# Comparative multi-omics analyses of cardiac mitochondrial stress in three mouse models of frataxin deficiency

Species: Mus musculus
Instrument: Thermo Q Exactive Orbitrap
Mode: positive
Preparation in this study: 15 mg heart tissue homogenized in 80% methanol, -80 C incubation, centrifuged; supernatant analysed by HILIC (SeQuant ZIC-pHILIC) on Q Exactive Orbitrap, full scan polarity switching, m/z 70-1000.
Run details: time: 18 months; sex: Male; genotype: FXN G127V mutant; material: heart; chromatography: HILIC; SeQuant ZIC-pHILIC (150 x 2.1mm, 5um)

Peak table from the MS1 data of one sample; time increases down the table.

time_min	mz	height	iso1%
7.31	136.039	3.0e4	-
7.31	107.070	2.8e4	-
7.33	423.135	1.6e5	-
7.33	504.155	5.4e4	-
7.33	241.228	5.2e4	-
7.33	520.134	5.1e4	-
7.33	400.183	3.9e4	-
7.33	218.154	2.8e4	-
7.33	166.108	2.8e4	-
7.33	215.062	2.7e4	-
7.33	531.063	2.6e4	-
7.33	184.057	2.4e4	-
7.35	85.028	7.3e4	-
7.35	182.081	3.3e4	-
7.35	260.063	3.2e4	-
7.37	133.072	2.7e5	-
7.37	327.141	2.4e5	-
7.37	332.164	2.2e5	16
7.37	270.131	1.5e5	-
7.37	249.147	1.4e5	-
7.37	132.097	8.1e4	-
7.37	137.059	4.7e4	-
7.37	132.106	4.7e4	-
7.37	411.057	4.1e4	-
7.37	208.082	3.9e4	-
7.37	161.092	3.6e4	-
7.37	200.034	3.3e4	-
7.37	203.103	3.3e4	-
7.37	114.062	3.3e4	-
7.37	272.067	3.2e4	-
7.37	154.072	2.7e4	-
7.37	203.126	2.7e4	-
7.39	255.119	1.8e5	-
7.39	200.997	3.9e4	-
7.39	156.051	3.7e4	-
7.39	196.081	3.6e4	-
7.39	189.076	3.3e4	-
7.41	174.124	2.0e5	-
7.41	271.097	1.5e5	-
7.41	277.101	1.3e5	-
